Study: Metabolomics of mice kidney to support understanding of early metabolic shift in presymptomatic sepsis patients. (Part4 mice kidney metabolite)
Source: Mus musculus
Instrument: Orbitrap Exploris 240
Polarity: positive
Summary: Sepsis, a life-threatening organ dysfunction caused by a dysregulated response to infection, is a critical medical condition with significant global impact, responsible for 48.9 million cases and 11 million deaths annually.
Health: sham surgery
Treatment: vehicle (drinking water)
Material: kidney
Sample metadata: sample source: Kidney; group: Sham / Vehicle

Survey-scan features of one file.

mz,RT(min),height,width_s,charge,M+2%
121.065,8.45,1.5e5,3,-,-
198.185,8.46,7.9e5,3,-,-
310.201,8.46,7.4e5,3,1,-
265.180,8.46,2.2e5,5,-,-
289.194,8.47,2.5e5,3,-,-
291.196,8.48,1.1e6,3,1,-
331.188,8.48,8.9e5,3,1,-
301.249,8.48,5.6e5,3,-,-
165.055,8.48,3.6e5,3,-,-
253.143,8.48,2.9e5,5,-,-
197.081,8.48,2.6e5,3,-,-
307.248,8.48,2.4e5,3,-,-
347.162,8.48,1.8e5,3,-,-
365.278,8.50,7.8e5,4,-,-
240.232,8.50,3.3e5,3,-,-
293.175,8.50,1.6e5,5,-,-
186.185,8.51,3.5e5,3,-,-
203.107,8.52,1.7e6,3,1,-
221.117,8.52,1.3e6,4,1,-
280.248,8.52,7.7e5,4,-,-
238.144,8.52,6.6e5,3,-,-
263.222,8.52,4.7e5,4,-,-
294.206,8.52,4.4e5,3,-,-
315.136,8.52,4.0e5,3,-,-
175.112,8.52,1.5e5,3,-,-
320.243,8.53,3.5e5,7,-,-
367.246,8.53,2.0e5,5,-,-
230.211,8.55,3.3e5,4,-,-
253.214,8.56,3.2e5,4,-,-
222.112,8.60,1.6e5,58,-,-
241.216,8.61,1.7e5,20,-,-
235.169,8.62,1.2e6,3,1,-
256.300,8.62,7.7e5,5,1,-
167.091,8.62,1.8e5,57,-,-
213.185,8.63,1.5e5,16,-,-
247.167,8.64,2.0e5,3,-,-
452.322,8.64,1.5e5,3,-,-
337.246,8.66,1.9e5,6,-,-
255.123,8.66,1.5e5,4,-,-
267.157,8.67,8.5e5,3,-,-
189.112,8.67,6.5e5,3,-,-
129.055,8.67,5.1e5,3,-,-
101.060,8.67,3.2e5,5,-,-
698.265,8.67,2.5e5,59,1,-
316.321,8.68,1.9e5,4,-,-
279.232,8.69,4.3e5,3,-,-
332.280,8.70,4.7e5,3,-,-
337.235,8.70,4.7e5,4,-,-
382.295,8.70,4.5e5,3,-,-
297.243,8.70,3.9e5,4,-,-
315.253,8.70,3.5e5,3,-,-
288.225,8.70,1.6e5,57,-,-
425.775,8.70,1.6e5,9,2,-
315.264,8.71,7.8e5,6,1,-
181.159,8.71,1.8e5,4,-,-
288.253,8.74,2.3e5,5,-,-
186.185,8.74,2.1e5,3,-,-
221.190,8.74,1.5e5,6,-,-
219.174,8.75,4.7e5,6,-,-
163.075,8.75,3.4e5,4,-,-
297.204,8.77,6.6e5,61,-,-
682.290,8.77,5.4e5,60,-,-
212.201,8.77,5.0e5,4,-,-
161.096,8.77,4.7e5,4,-,-
279.204,8.77,3.9e5,3,-,-
98.984,8.77,3.5e5,3,-,-
211.109,8.77,2.7e5,6,-,-
155.047,8.77,1.8e5,3,-,-
177.127,8.78,3.2e5,6,-,-
193.122,8.78,1.7e5,6,-,-
628.551,8.78,1.6e5,11,-,-
269.211,8.79,2.6e5,4,-,-
275.222,8.79,2.5e5,58,-,-
331.284,8.79,2.2e5,56,-,-
135.080,8.79,1.6e5,3,-,-
513.245,8.80,7.0e5,5,-,-
452.279,8.80,4.3e5,5,-,-
341.278,8.80,3.5e5,3,-,-
278.888,8.80,2.1e5,65,-,-
91.738,8.81,1.7e6,3,-,-
376.293,8.81,1.6e6,5,-,-
863.588,8.81,1.6e6,3,1,34
93.628,8.81,1.3e6,3,-,-
93.853,8.81,9.1e5,3,-,-
91.849,8.81,8.9e5,3,-,-
824.626,8.81,7.3e5,3,-,-
413.320,8.81,7.1e5,4,-,-
213.149,8.81,6.7e5,5,-,-
657.427,8.81,5.9e5,3,2,-
868.656,8.81,5.7e5,4,-,-
94.292,8.81,5.5e5,3,-,-
846.610,8.81,5.2e5,3,-,-
457.358,8.81,5.0e5,4,-,-
107.588,8.81,4.6e5,3,-,-
394.303,8.81,4.2e5,3,-,-
74.060,8.81,3.0e5,43,-,-
158.027,8.81,2.6e5,86,-,-
192.972,8.81,2.4e5,37,-,-
146.081,8.81,1.6e5,18,-,-
84.044,8.81,1.5e5,11,-,-
540.269,8.82,1.6e6,5,1,-
782.569,8.82,7.7e5,5,-,-
581.233,8.82,6.8e5,5,-,-
503.290,8.82,6.0e5,5,-,-
412.336,8.82,5.8e5,3,-,-
474.354,8.82,5.6e5,5,-,-
901.535,8.82,5.1e5,3,-,-
497.273,8.82,4.7e5,3,-,-
613.169,8.82,4.5e5,5,-,-
646.436,8.82,4.4e5,3,-,-
499.265,8.82,4.0e5,3,-,-
878.547,8.82,3.8e5,3,-,-
427.328,8.82,2.8e5,3,-,-
419.316,8.82,2.3e5,28,-,-
173.117,8.82,1.5e5,33,-,-
299.258,8.82,1.5e5,13,-,-
315.301,8.83,1.4e6,3,1,-
451.276,8.83,1.1e6,5,-,-
203.086,8.83,7.8e5,5,-,-
869.661,8.83,7.3e5,3,-,-
316.321,8.83,5.8e5,3,-,-
267.172,8.83,5.3e5,7,-,-
88.968,8.83,2.1e5,86,-,-
681.997,8.83,1.5e5,20,-,-
257.211,8.84,1.3e6,3,-,-
444.362,8.84,1.0e6,5,1,-
349.259,8.84,7.7e5,4,-,-
248.258,8.84,4.8e5,3,-,-
603.213,8.84,2.5e5,5,-,-
256.263,8.84,1.9e5,24,-,-
432.280,8.84,1.5e5,13,-,-
366.285,8.85,7.5e5,3,-,-
387.214,8.85,6.7e5,3,-,-
226.180,8.85,1.5e5,18,-,-
392.284,8.85,1.5e5,4,-,-
335.125,8.86,1.4e6,3,1,-
310.311,8.86,1.2e6,10,1,-
397.237,8.86,3.0e5,3,-,-
310.201,8.86,2.8e5,3,-,-
351.099,8.86,2.8e5,3,-,-
344.186,8.86,2.0e5,3,-,-
304.176,8.86,1.5e5,12,-,-
163.039,8.88,1.6e6,5,-,-
195.102,8.88,5.4e5,3,-,-
265.216,8.88,5.1e5,3,-,-
177.091,8.88,2.6e5,3,-,-
226.141,8.88,1.5e5,12,-,-
266.209,8.89,1.5e6,3,1,-
223.097,8.89,3.9e5,3,-,-
332.293,8.89,3.9e5,9,1,-
87.077,8.89,2.0e5,5,-,-
114.066,8.89,1.4e5,13,-,-
269.248,8.90,5.3e5,4,1,-
227.201,8.90,2.0e5,15,-,-
309.119,8.91,2.3e5,3,-,-
445.276,8.91,1.9e5,3,-,-
381.298,8.92,3.7e5,12,-,-
251.128,8.92,1.9e5,3,-,-
383.204,8.93,8.5e5,4,-,-
129.055,8.93,6.1e5,3,-,-
360.324,8.93,5.9e5,14,-,-
281.173,8.93,4.5e5,3,-,-
203.128,8.93,4.1e5,5,-,-
378.249,8.93,2.7e5,3,-,-
143.070,8.93,2.7e5,3,-,-
553.408,8.93,2.1e5,23,-,-
101.060,8.93,1.7e5,22,-,-
173.078,8.93,1.6e5,21,-,-
683.294,8.93,1.5e5,13,-,-
222.183,8.94,1.5e6,3,1,-
223.064,8.94,1.0e6,3,-,-
167.055,8.94,6.6e5,3,-,-
371.101,8.94,5.9e5,3,1,-
298.082,8.94,5.0e5,3,-,-
299.062,8.94,3.9e5,3,-,-
299.079,8.94,2.9e5,3,-,-
411.094,8.94,2.5e5,3,-,-
149.045,8.94,2.4e5,3,-,-
111.044,8.94,2.1e5,4,-,-
181.071,8.94,1.9e5,3,-,-
331.002,8.94,1.7e5,20,-,-
163.061,8.94,1.7e5,3,-,-
207.174,8.94,1.6e5,11,-,-
330.210,8.95,2.1e5,7,-,-
317.115,8.97,4.9e5,3,-,-
181.049,8.97,4.4e5,3,-,-
359.291,8.97,2.7e5,3,-,-
698.264,8.97,2.5e5,11,-,-
361.327,8.97,1.5e5,10,-,-
233.211,8.99,4.8e5,4,-,-
685.436,8.99,1.7e5,12,-,-
332.331,9.00,2.7e5,3,-,-
217.143,9.01,3.1e5,4,-,-
399.236,9.02,7.2e5,4,-,-
277.237,9.02,3.2e5,3,-,-
359.243,9.02,3.1e5,3,-,-
269.211,9.02,1.5e5,9,-,-
298.877,9.03,1.8e5,16,-,-
253.216,9.03,1.5e5,4,-,-
271.227,9.04,1.5e6,5,1,-
